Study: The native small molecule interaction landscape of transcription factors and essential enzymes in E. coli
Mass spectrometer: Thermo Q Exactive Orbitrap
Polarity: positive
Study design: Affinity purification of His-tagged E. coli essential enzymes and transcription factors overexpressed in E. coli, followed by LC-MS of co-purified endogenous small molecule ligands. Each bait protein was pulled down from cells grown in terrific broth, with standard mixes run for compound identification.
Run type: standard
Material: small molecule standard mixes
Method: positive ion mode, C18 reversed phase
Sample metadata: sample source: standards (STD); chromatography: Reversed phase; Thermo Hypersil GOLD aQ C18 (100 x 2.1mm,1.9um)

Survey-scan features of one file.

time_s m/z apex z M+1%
11 225.897 3.4e4 - -
11 335.795 3.3e4 - -
11 436.820 3.2e4 - -
11 340.799 3.0e4 - -
11 332.809 2.9e4 - -
11 302.888 2.9e4 - -
11 156.979 2.7e4 - -
11 305.899 2.7e4 - -
12 350.852 2.0e5 - -
12 314.855 1.9e5 - -
12 467.747 1.8e5 1 18
12 206.888 1.8e5 - -
12 464.723 1.4e5 - -
12 468.817 1.3e5 - -
12 334.808 1.3e5 - -
12 400.801 1.3e5 - -
12 191.881 1.2e5 - -
12 496.712 1.2e5 - -
12 250.894 9.4e4 - -
12 347.816 8.8e4 - -
12 222.899 8.8e4 - -
12 363.827 8.3e4 - -
12 306.841 8.0e4 - -
12 225.886 7.7e4 - -
12 552.697 7.2e4 - -
12 317.795 6.7e4 - -
12 364.835 6.5e4 - -
12 333.839 5.8e4 - -
12 323.878 4.5e4 - -
12 250.858 4.4e4 - -
12 222.459 4.1e4 - -
12 241.909 4.0e4 - -
12 414.780 3.9e4 - -
12 422.782 3.9e4 - -
12 331.801 3.9e4 - -
12 156.867 3.7e4 - -
12 463.713 3.7e4 - -
12 307.913 3.4e4 - -
12 237.878 3.2e4 - -
12 178.957 2.9e4 - -
